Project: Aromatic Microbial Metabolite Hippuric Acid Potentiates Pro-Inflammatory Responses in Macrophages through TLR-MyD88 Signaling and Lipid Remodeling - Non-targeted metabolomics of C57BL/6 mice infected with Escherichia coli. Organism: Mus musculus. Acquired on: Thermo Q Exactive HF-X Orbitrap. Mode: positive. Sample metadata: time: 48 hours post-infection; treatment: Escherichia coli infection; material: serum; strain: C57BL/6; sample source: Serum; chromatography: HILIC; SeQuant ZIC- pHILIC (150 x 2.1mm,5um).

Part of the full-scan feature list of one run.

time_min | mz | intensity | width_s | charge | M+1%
5.22 | 103.0545 | 7.5e6 | 8 | - | -
5.24 | 76.0759 | 4.9e7 | 4 | - | -
5.26 | 166.0867 | 2.6e8 | 4 | - | -
5.26 | 76.0759 | 5.4e7 | 3 | - | -
5.28 | 135.1019 | 9.0e6 | 22 | - | -
5.30 | 120.0812 | 1.2e8 | 6 | - | -
5.30 | 61.0400 | 1.1e8 | 4 | - | -
5.30 | 76.0759 | 5.6e7 | 4 | 1 | 3
5.30 | 114.0666 | 1.8e7 | 6 | 1 | 4
5.33 | 85.1324 | 1.0e8 | 7 | 1 | 3
5.33 | 76.0759 | 6.0e7 | 4 | 1 | 3
5.33 | 167.0900 | 3.1e7 | 26 | 1 | 4
5.35 | 166.0867 | 3.1e8 | 6 | 1 | 0
5.35 | 120.0811 | 1.4e8 | 6 | 1 | 9
5.35 | 212.0956 | 5.2e7 | 10 | - | -
5.35 | 176.1139 | 4.7e7 | 10 | - | -
5.35 | 114.0666 | 1.7e7 | 7 | - | -
5.35 | 151.0969 | 9.9e6 | 20 | 1 | 7
5.35 | 168.1234 | 7.0e6 | 15 | - | -
5.37 | 129.1050 | 1.7e7 | 17 | - | -
5.37 | 103.0545 | 1.3e7 | 10 | 1 | 8
5.37 | 194.0851 | 7.0e6 | 38 | - | -
5.39 | 120.0812 | 1.3e8 | 6 | 1 | 9
5.39 | 76.0759 | 5.4e7 | 16 | - | -
5.43 | 61.0400 | 1.0e8 | 7 | - | -
5.45 | 120.0812 | 1.1e8 | 6 | 1 | 9
5.45 | 61.0400 | 1.1e8 | 4 | - | -
5.45 | 85.1324 | 1.0e8 | 8 | - | -
5.45 | 76.0760 | 5.0e7 | 6 | - | -
5.45 | 121.0724 | 3.2e7 | 8 | - | -
5.46 | 61.0400 | 9.9e7 | 4 | - | -
5.46 | 112.0509 | 9.3e6 | 3 | - | -
5.46 | 135.1020 | 8.6e6 | 12 | - | -
5.48 | 120.0812 | 1.2e8 | 10 | 1 | 0
5.48 | 61.0400 | 1.0e8 | 6 | - | -
5.48 | 149.0238 | 6.9e6 | 34 | - | -
5.50 | 61.0400 | 8.4e7 | 5 | - | -
5.50 | 85.1325 | 8.4e7 | 5 | - | -
5.50 | 212.0957 | 5.1e7 | 15 | - | -
5.50 | 76.0760 | 3.8e7 | 7 | - | -
5.50 | 151.0970 | 9.1e6 | 7 | - | -
5.50 | 218.1393 | 7.6e6 | 27 | - | -
5.54 | 61.0400 | 1.0e8 | 5 | - | -
5.54 | 85.1325 | 9.2e7 | 11 | - | -
5.54 | 104.0709 | 1.5e7 | 22 | - | -
5.58 | 118.0866 | 3.3e7 | 6 | - | -
5.58 | 112.0509 | 2.5e7 | 7 | - | -
5.60 | 204.1237 | 6.1e7 | 6 | 1 | 7
5.62 | 61.0400 | 9.9e7 | 5 | - | -
5.65 | 121.0724 | 2.8e7 | 14 | - | -
5.67 | 167.0902 | 9.0e6 | 6 | - | -
5.69 | 61.0400 | 1.0e8 | 6 | 1 | 0
5.69 | 112.0509 | 3.2e7 | 8 | 1 | 4
5.71 | 118.0866 | 1.2e8 | 3 | - | -
5.71 | 228.0984 | 7.6e6 | 18 | - | -
5.73 | 104.0709 | 1.8e7 | 11 | - | -
5.75 | 118.0866 | 2.2e8 | 5 | - | -
5.75 | 61.0400 | 9.7e7 | 9 | - | -
5.75 | 132.1023 | 1.3e7 | 7 | - | -
5.75 | 171.1133 | 9.1e6 | 16 | - | -
5.77 | 76.0759 | 1.2e7 | 16 | - | -
5.78 | 132.1023 | 3.0e7 | 6 | - | -
5.80 | 204.1236 | 4.5e8 | 8 | - | -
5.80 | 112.0509 | 3.1e7 | 11 | - | -
5.82 | 118.0866 | 3.4e8 | 5 | - | -
5.82 | 151.0969 | 8.0e6 | 32 | - | -
5.84 | 135.1019 | 9.0e6 | 30 | - | -
5.88 | 104.0709 | 2.2e7 | 11 | - | -
5.90 | 204.1235 | 7.4e8 | 6 | 1 | 10
5.90 | 118.0866 | 6.3e8 | 9 | - | -
5.90 | 132.1023 | 1.3e8 | 5 | 1 | 6
5.90 | 61.0400 | 7.4e7 | 8 | - | -
5.90 | 212.0956 | 5.5e7 | 8 | - | -
5.90 | 139.1195 | 1.3e7 | 6 | - | -
5.93 | 204.1178 | 7.0e6 | 14 | - | -
5.97 | 118.0865 | 7.2e8 | 8 | - | -
5.97 | 85.0287 | 1.8e7 | 12 | - | -
5.97 | 120.0811 | 1.8e7 | 6 | - | -
5.97 | 189.0875 | 8.3e6 | 47 | - | -
5.99 | 132.1023 | 2.3e8 | 7 | 1 | 6
6.01 | 51.0301 | 1.1e7 | 12 | - | -
6.01 | 204.1280 | 8.4e6 | 18 | 1 | 9
6.05 | 119.0899 | 4.0e7 | 9 | 1 | 3
6.05 | 61.0400 | 2.5e7 | 20 | - | -
6.05 | 51.0303 | 1.2e7 | 18 | - | -
6.07 | 204.1235 | 1.2e9 | 17 | 1 | 10
6.07 | 118.0865 | 7.0e8 | 6 | 1 | 5
6.07 | 86.0967 | 4.1e7 | 11 | - | -
6.07 | 51.0305 | 9.2e6 | 13 | - | -
6.08 | 132.1023 | 3.0e8 | 11 | 1 | 7
6.10 | 133.1056 | 1.9e7 | 11 | 1 | 6
6.10 | 85.0287 | 1.8e7 | 13 | - | -
6.10 | 51.0301 | 1.1e7 | 4 | - | -
6.12 | 194.0851 | 1.2e7 | 22 | - | -
6.12 | 204.1179 | 9.3e6 | 15 | - | -
6.14 | 86.0967 | 4.2e7 | 8 | - | -
6.14 | 139.1195 | 3.7e7 | 18 | - | -
6.20 | 118.0866 | 5.6e8 | 11 | 1 | 4
6.20 | 212.0956 | 1.3e8 | 18 | - | -
6.20 | 130.0867 | 9.3e6 | 9 | - | -
6.25 | 139.1195 | 3.7e7 | 3 | - | -
6.25 | 104.0709 | 3.0e7 | 20 | - | -
6.25 | 194.0851 | 1.5e7 | 8 | - | -
6.25 | 141.1138 | 7.1e6 | 32 | - | -
6.29 | 86.0967 | 4.5e7 | 7 | - | -
6.31 | 202.1192 | 7.9e6 | 14 | 1 | 6
6.33 | 133.1055 | 1.7e7 | 3 | - | -
6.38 | 194.0851 | 1.6e7 | 7 | 1 | 8
6.38 | 209.0926 | 1.6e7 | 9 | 1 | 9
6.40 | 132.1023 | 2.8e8 | 15 | 1 | 7
6.40 | 86.0967 | 6.5e7 | 8 | 1 | 6
6.40 | 139.1195 | 5.7e7 | 8 | 1 | 0
6.40 | 104.0709 | 3.3e7 | 8 | - | -
6.40 | 150.0588 | 2.0e7 | 5 | - | -
6.40 | 92.1105 | 1.4e7 | 15 | - | -
6.46 | 133.1057 | 1.7e7 | 6 | - | -
6.46 | 133.0321 | 7.4e6 | 5 | - | -
6.48 | 150.0588 | 6.7e7 | 5 | - | -
6.48 | 104.0709 | 3.6e7 | 6 | - | -
6.50 | 135.1019 | 9.8e6 | 10 | - | -
6.52 | 248.1498 | 5.7e7 | 17 | 1 | 11
6.52 | 86.0967 | 4.1e7 | 11 | - | -
6.54 | 212.0956 | 1.9e8 | 29 | - | -
6.54 | 150.0587 | 1.2e8 | 3 | - | -
6.54 | 194.0851 | 1.7e7 | 15 | - | -
6.54 | 171.1133 | 1.5e7 | 24 | 1 | 9
6.54 | 149.0238 | 7.0e6 | 48 | - | -
6.55 | 86.0967 | 5.5e7 | 11 | - | -
6.55 | 156.0725 | 4.2e7 | 7 | - | -
6.57 | 104.0709 | 3.9e7 | 5 | - | -
6.67 | 133.0322 | 2.6e7 | 19 | - | -
6.69 | 150.0588 | 1.6e8 | 11 | 1 | 6
6.69 | 156.0725 | 6.4e7 | 17 | 1 | 0
6.69 | 104.0709 | 5.6e7 | 6 | - | -
6.69 | 138.0490 | 8.7e6 | 16 | - | -
6.70 | 138.0554 | 2.1e7 | 15 | 1 | 8
6.74 | 150.0588 | 1.4e8 | 7 | 1 | 5
6.74 | 104.0709 | 8.1e7 | 5 | 1 | 6
6.78 | 104.0709 | 1.1e8 | 5 | 1 | 4
6.78 | 204.1237 | 3.1e7 | 9 | - | -
6.78 | 112.0509 | 1.9e7 | 5 | - | -
6.82 | 135.1020 | 9.1e6 | 34 | - | -
6.84 | 104.0709 | 1.4e8 | 5 | - | -
6.84 | 188.0711 | 4.7e7 | 6 | 1 | 11
6.87 | 104.0709 | 1.7e8 | 5 | 1 | 0
6.91 | 112.0509 | 5.1e7 | 9 | 1 | 4
6.91 | 244.0934 | 3.4e7 | 13 | 1 | 9
6.91 | 204.1237 | 3.0e7 | 6 | - | -
6.91 | 105.0743 | 8.2e6 | 10 | 1 | 2
6.91 | 190.1079 | 8.0e6 | 29 | 1 | 8
6.93 | 212.0956 | 1.8e8 | 6 | - | -
6.93 | 188.0711 | 1.4e8 | 6 | 1 | 12
6.93 | 206.1011 | 2.1e7 | 6 | - | -
6.93 | 194.0851 | 1.3e7 | 6 | - | -
6.97 | 104.0709 | 1.5e8 | 4 | 1 | 0
7.02 | 104.0709 | 1.0e8 | 9 | 1 | 0
7.02 | 118.0866 | 3.5e7 | 6 | - | -
7.02 | 409.1878 | 9.7e6 | 12 | 1 | 22
7.04 | 205.0977 | 2.0e8 | 18 | 1 | 12
7.04 | 188.0711 | 1.7e8 | 8 | 1 | 12
7.04 | 133.0612 | 3.4e7 | 8 | - | -
7.04 | 146.0605 | 1.1e7 | 13 | 1 | 7
7.06 | 118.0866 | 4.7e7 | 8 | - | -
7.06 | 227.0796 | 7.4e6 | 17 | 1 | 10
7.10 | 212.0956 | 2.1e8 | 24 | 1 | 8
7.10 | 118.0866 | 1.5e8 | 8 | - | -
7.10 | 194.0851 | 1.4e7 | 10 | - | -
7.10 | 132.1023 | 1.0e7 | 13 | - | -
7.10 | 295.1294 | 7.8e6 | 8 | 1 | 15
7.12 | 115.0506 | 1.7e7 | 7 | - | -
7.15 | 72.0810 | 1.2e7 | 8 | - | -
7.17 | 133.0612 | 6.0e7 | 8 | - | -
7.17 | 204.1237 | 1.2e7 | 4 | - | -
7.21 | 118.0866 | 2.3e8 | 4 | 1 | 7
7.21 | 104.0709 | 3.1e7 | 6 | - | -
7.21 | 130.0867 | 1.9e7 | 10 | 1 | 6
7.23 | 124.1005 | 2.3e7 | 9 | - | -
7.25 | 118.0866 | 2.8e8 | 4 | 1 | 5
7.25 | 116.0710 | 5.8e7 | 4 | - | -
7.27 | 72.0810 | 2.5e7 | 10 | 1 | 4
7.29 | 115.0506 | 5.1e7 | 10 | 1 | 5
7.29 | 124.1005 | 2.7e7 | 8 | - | -
7.30 | 118.0866 | 2.7e8 | 6 | 1 | 6
7.32 | 116.0709 | 2.8e8 | 6 | 1 | 9
7.32 | 133.0611 | 1.9e8 | 9 | 1 | 0
7.32 | 122.0847 | 7.1e7 | 7 | - | -
7.34 | 90.0553 | 4.0e7 | 4 | 1 | 3
7.38 | 133.0612 | 5.3e8 | 4 | 1 | 0
7.38 | 115.0507 | 1.9e8 | 4 | 1 | 0
7.38 | 122.0849 | 1.2e8 | 6 | - | -
7.38 | 118.0866 | 1.2e8 | 7 | - | -
7.38 | 248.1247 | 1.3e7 | 6 | 1 | 9
7.38 | 116.0543 | 7.7e6 | 7 | 1 | 10
7.38 | 265.1148 | 7.1e6 | 6 | - | -
7.42 | 116.0709 | 5.4e8 | 4 | 1 | 0
7.42 | 133.0612 | 5.2e8 | 8 | 1 | 5
7.42 | 115.0507 | 1.9e8 | 8 | 1 | 0
7.42 | 70.0654 | 9.0e6 | 11 | - | -
7.44 | 122.0848 | 1.4e8 | 10 | - | -
7.45 | 104.0709 | 1.4e7 | 6 | - | -
7.47 | 116.0709 | 5.3e8 | 11 | 1 | 6
7.51 | 290.1604 | 2.4e7 | 9 | 1 | 14
7.53 | 104.0709 | 1.2e7 | 3 | - | -
7.57 | 171.1694 | 4.3e7 | 4 | 1 | 19
7.58 | 130.1594 | 7.8e6 | 6 | 1 | 6
7.60 | 162.1129 | 2.0e8 | 4 | - | -
7.62 | 118.0866 | 1.7e7 | 7 | - | -
7.66 | 212.0957 | 1.6e8 | 19 | - | -
7.66 | 170.0930 | 3.6e7 | 7 | 1 | 6
7.68 | 169.0362 | 4.8e7 | 10 | - | -
7.70 | 163.1163 | 7.1e7 | 7 | - | -
7.70 | 189.1239 | 1.6e7 | 8 | 1 | 9
7.72 | 182.0817 | 7.5e6 | 3 | - | -
7.77 | 162.1129 | 1.2e9 | 11 | 1 | 8
7.77 | 171.1694 | 8.0e8 | 12 | 1 | 6
7.77 | 104.0709 | 3.8e7 | 11 | - | -
7.81 | 123.0444 | 1.1e7 | 4 | - | -
7.81 | 162.1090 | 7.2e6 | 15 | - | -
7.83 | 116.0710 | 3.7e7 | 7 | - | -
7.85 | 160.1338 | 3.0e8 | 10 | 1 | 0
7.85 | 172.1728 | 2.7e7 | 6 | - | -
7.85 | 161.1371 | 2.7e7 | 8 | 1 | 4
7.87 | 182.0818 | 1.6e8 | 11 | 1 | 10
7.87 | 146.1180 | 3.3e7 | 12 | 1 | 7
7.87 | 136.0762 | 3.0e7 | 10 | 1 | 7
7.87 | 165.0551 | 2.7e7 | 7 | 1 | 8
7.87 | 123.0445 | 1.4e7 | 7 | 1 | 8
7.87 | 145.1000 | 7.1e6 | 7 | - | -
7.88 | 212.0957 | 1.9e8 | 13 | - | -
7.88 | 104.0710 | 5.7e7 | 11 | - | -
7.88 | 192.1090 | 4.6e7 | 8 | - | -
7.88 | 194.0852 | 1.2e7 | 37 | - | -
7.88 | 171.1135 | 1.2e7 | 18 | - | -
7.92 | 104.0709 | 5.7e7 | 7 | - | -
7.92 | 163.1165 | 1.2e7 | 7 | - | -
7.92 | 153.1589 | 7.4e6 | 10 | 1 | 8
7.94 | 166.0538 | 1.6e7 | 8 | 1 | 5
7.94 | 149.0238 | 7.3e6 | 49 | - | -
7.96 | 171.1133 | 1.1e7 | 17 | - | -
7.98 | 104.0709 | 8.9e7 | 8 | - | -
7.98 | 122.0816 | 1.4e7 | 9 | - | -
8.07 | 104.0710 | 9.6e7 | 6 | 1 | 5
8.07 | 418.1576 | 9.8e6 | 26 | - | -
8.09 | 175.1082 | 6.5e7 | 9 | 1 | 7
8.09 | 122.0815 | 2.3e7 | 9 | 1 | 4
8.11 | 104.0709 | 9.1e7 | 6 | 1 | 5
8.15 | 198.0978 | 2.5e7 | 7 | - | -
8.15 | 203.0532 | 2.1e7 | 6 | - | -
8.24 | 162.1130 | 4.4e7 | 5 | - | -
8.24 | 171.1695 | 2.6e7 | 5 | - | -
8.24 | 118.0866 | 1.5e7 | 5 | - | -
8.24 | 160.1337 | 1.2e7 | 5 | - | -
8.24 | 171.1133 | 1.2e7 | 34 | - | -
8.24 | 204.1237 | 8.9e6 | 5 | - | -
8.36 | 104.0709 | 5.5e7 | 16 | 1 | 4
8.39 | 203.0532 | 3.1e7 | 20 | 1 | 6
8.41 | 290.1352 | 5.0e7 | 9 | 1 | 13
8.43 | 198.0978 | 3.2e7 | 17 | - | -
8.45 | 104.0709 | 5.0e7 | 19 | - | -
8.47 | 126.0223 | 3.4e7 | 3 | - | -
8.49 | 74.0603 | 7.3e6 | 7 | 1 | 4
8.52 | 102.0553 | 2.9e7 | 11 | 1 | 4
8.54 | 120.0659 | 2.8e8 | 8 | 1 | 5
8.54 | 125.0764 | 4.2e7 | 9 | - | -
8.56 | 74.0603 | 8.4e6 | 4 | 1 | 3
8.58 | 126.0223 | 4.1e8 | 6 | 1 | 0
8.58 | 162.1129 | 1.6e7 | 3 | - | -
8.58 | 180.0871 | 1.2e7 | 29 | - | -
8.58 | 194.0851 | 9.0e6 | 26 | - | -
8.58 | 116.0710 | 6.9e6 | 4 | - | -
8.60 | 127.0256 | 8.5e6 | 12 | - | -
8.62 | 143.0489 | 2.2e7 | 12 | - | -
8.64 | 126.0224 | 4.1e8 | 4 | 1 | 0
8.64 | 251.0372 | 3.1e7 | 10 | 1 | 5
8.64 | 64.5270 | 8.8e6 | 9 | - | -
8.65 | 258.1106 | 8.5e8 | 10 | 1 | 9
8.65 | 132.0771 | 9.2e7 | 3 | - | -
8.65 | 198.0978 | 5.2e7 | 17 | 1 | 5
8.65 | 132.0660 | 2.6e7 | 4 | - | -
8.65 | 104.1073 | 1.3e7 | 8 | 1 | 6
8.67 | 126.0223 | 3.9e8 | 10 | - | -
8.67 | 104.1073 | 1.5e7 | 9 | 1 | 5
8.67 | 64.5266 | 8.0e6 | 10 | - | -
8.71 | 90.0552 | 4.9e7 | 3 | - | -
8.71 | 132.0665 | 4.0e7 | 3 | 1 | 5
8.71 | 133.0804 | 4.0e7 | 3 | - | -
8.71 | 203.0531 | 1.7e7 | 12 | - | -
8.71 | 118.0866 | 1.1e7 | 6 | - | -
8.71 | 133.0740 | 9.0e6 | 3 | - | -
8.71 | 309.1297 | 7.1e6 | 9 | 1 | 8
8.75 | 230.0963 | 8.4e7 | 11 | 1 | 8
8.75 | 132.0671 | 3.2e7 | 6 | 1 | 6
8.75 | 186.1064 | 1.2e7 | 10 | 1 | 8
8.77 | 90.0552 | 1.4e8 | 3 | 1 | 4
8.78 | 132.0770 | 3.8e9 | 6 | 1 | 4
8.78 | 90.0553 | 1.5e8 | 6 | 1 | 4
8.78 | 270.1188 | 1.0e7 | 9 | 1 | 11
8.80 | 94.0624 | 8.6e6 | 13 | - | -
8.82 | 133.0741 | 4.8e7 | 11 | 1 | 4
8.84 | 132.0771 | 4.1e9 | 9 | 1 | 5
8.84 | 263.1468 | 1.8e7 | 7 | 1 | 8
8.86 | 114.0666 | 1.3e7 | 12 | 1 | 7
8.90 | 132.0746 | 2.3e7 | 6 | - | -
8.90 | 132.0810 | 1.3e7 | 9 | - | -
8.93 | 147.0768 | 1.4e8 | 3 | - | -
8.95 | 84.0447 | 2.4e7 | 3 | - | -
8.95 | 129.0663 | 8.6e6 | 6 | - | -
8.97 | 147.0768 | 8.4e8 | 4 | - | -
8.99 | 130.0504 | 3.0e8 | 4 | - | -
9.01 | 84.0447 | 1.5e8 | 3 | - | -
9.05 | 101.0713 | 2.0e7 | 6 | 1 | 5
9.08 | 147.0768 | 2.4e9 | 10 | 1 | 6
9.08 | 130.0503 | 9.3e8 | 7 | 1 | 6
9.08 | 148.0739 | 1.6e7 | 8 | 1 | 7
9.08 | 171.0769 | 1.1e7 | 13 | 1 | 10
9.08 | 293.1461 | 1.0e7 | 11 | 1 | 9
9.08 | 169.0588 | 9.6e6 | 16 | - | -
9.12 | 130.0504 | 9.1e8 | 6 | 1 | 6
9.12 | 84.0447 | 2.0e8 | 10 | 1 | 4
9.14 | 147.0733 | 1.9e7 | 11 | - | -
9.14 | 102.0553 | 9.7e6 | 16 | 1 | 4
9.16 | 147.0803 | 1.3e7 | 7 | - | -
9.16 | 133.0611 | 9.4e6 | 4 | - | -
9.18 | 148.0607 | 4.2e7 | 6 | 1 | 6
9.18 | 158.1544 | 1.8e7 | 15 | - | -
9.20 | 147.0768 | 1.6e9 | 6 | - | -
9.20 | 130.0503 | 5.9e8 | 6 | - | -
9.21 | 148.0742 | 7.3e6 | 8 | - | -
9.23 | 132.0771 | 4.5e7 | 6 | - | -
9.23 | 158.1544 | 1.9e7 | 8 | 1 | 9
9.23 | 104.0709 | 1.7e7 | 8 | - | -
9.23 | 154.0746 | 7.9e6 | 10 | - | -
9.25 | 133.0611 | 2.9e7 | 6 | 1 | 4
9.27 | 162.0765 | 9.7e6 | 3 | - | -
9.31 | 212.0956 | 1.1e8 | 14 | - | -
9.31 | 184.0739 | 3.1e7 | 5 | - | -
9.31 | 133.0612 | 2.6e7 | 6 | 1 | 5
9.31 | 599.6160 | 1.0e7 | 10 | 3 | 80
9.31 | 194.0852 | 9.4e6 | 5 | - | -
9.31 | 258.1107 | 8.2e6 | 5 | - | -
9.31 | 118.0866 | 8.0e6 | 6 | - | -
9.31 | 149.0237 | 7.4e6 | 7 | - | -
9.33 | 162.0766 | 7.4e7 | 3 | 1 | 9
9.33 | 104.0709 | 2.0e7 | 9 | - | -
9.36 | 147.0769 | 1.2e8 | 7 | - | -
9.36 | 106.0502 | 1.4e7 | 3 | - | -
9.36 | 194.0852 | 8.9e6 | 12 | - | -
9.38 | 162.0765 | 1.3e8 | 6 | 1 | 6
9.38 | 184.0739 | 4.2e7 | 4 | 1 | 5
9.38 | 144.0660 | 2.3e7 | 9 | 1 | 6
9.38 | 76.0396 | 1.3e7 | 4 | - | -
9.44 | 212.0957 | 1.3e8 | 12 | 1 | 0
9.44 | 104.0710 | 2.4e7 | 7 | - | -
9.44 | 76.0396 | 2.0e7 | 3 | 1 | 2
9.46 | 106.0502 | 5.1e7 | 6 | 1 | 3
9.46 | 118.0615 | 1.3e7 | 3 | - | -
9.46 | 110.0574 | 8.7e6 | 8 | - | -
9.46 | 171.1133 | 7.5e6 | 10 | - | -
9.50 | 106.0502 | 4.9e7 | 6 | 1 | 3
9.51 | 104.0709 | 2.8e7 | 17 | - | -
9.51 | 547.5823 | 7.4e6 | 11 | 3 | 75
9.53 | 134.0452 | 6.9e6 | 9 | 1 | 3
9.55 | 118.0615 | 3.1e7 | 9 | 1 | 3
9.55 | 145.0500 | 7.1e6 | 9 | 1 | 6
9.61 | 159.0769 | 8.5e7 | 6 | 1 | 5
9.61 | 276.1197 | 4.3e7 | 11 | 1 | 10
9.63 | 176.1035 | 2.5e8 | 11 | 1 | 6
9.63 | 205.0826 | 6.8e6 | 8 | 1 | 6
9.65 | 177.1068 | 1.7e7 | 7 | 1 | 8
9.65 | 113.0713 | 1.4e7 | 11 | 1 | 4
9.65 | 84.0447 | 7.8e6 | 8 | - | -
9.70 | 212.0957 | 2.0e8 | 16 | 1 | 0
9.70 | 213.0990 | 1.5e7 | 33 | 1 | 9
9.70 | 194.0852 | 1.5e7 | 24 | 1 | 5
9.70 | 118.0867 | 1.3e7 | 27 | - | -
9.70 | 258.1108 | 9.7e6 | 4 | - | -
9.70 | 162.1130 | 7.9e6 | 7 | - | -
9.70 | 239.1397 | 7.5e6 | 57 | 1 | 9
9.78 | 147.0769 | 1.6e7 | 9 | - | -
9.81 | 104.0710 | 2.7e7 | 7 | - | -
9.81 | 122.0816 | 8.5e6 | 26 | 1 | 4
9.85 | 241.0318 | 1.0e7 | 10 | 1 | 6
9.87 | 104.0710 | 2.5e7 | 14 | 1 | 6
9.87 | 249.0460 | 1.0e7 | 10 | - | -
9.97 | 122.0816 | 8.8e6 | 13 | - | -
9.99 | 104.0710 | 2.6e7 | 13 | - | -
10.18 | 212.0957 | 7.4e7 | 8 | - | -
10.21 | 104.0710 | 1.6e7 | 5 | - | -
10.25 | 212.0957 | 8.2e7 | 12 | - | -
10.29 | 427.0963 | 9.5e6 | 12 | 1 | 13
10.46 | 212.0957 | 6.0e7 | 6 | - | -
10.52 | 104.0710 | 1.7e7 | 5 | - | -
10.61 | 122.0816 | 7.6e6 | 27 | - | -
10.63 | 212.0958 | 5.6e7 | 9 | - | -
10.71 | 212.0957 | 5.4e7 | 9 | - | -
10.90 | 122.0816 | 7.5e6 | 10 | - | -
10.92 | 104.0710 | 1.9e7 | 22 | - | -
10.95 | 212.0957 | 7.5e7 | 13 | - | -
10.95 | 307.0839 | 7.8e6 | 10 | 2 | 20
10.99 | 176.9718 | 1.5e7 | 6 | - | -
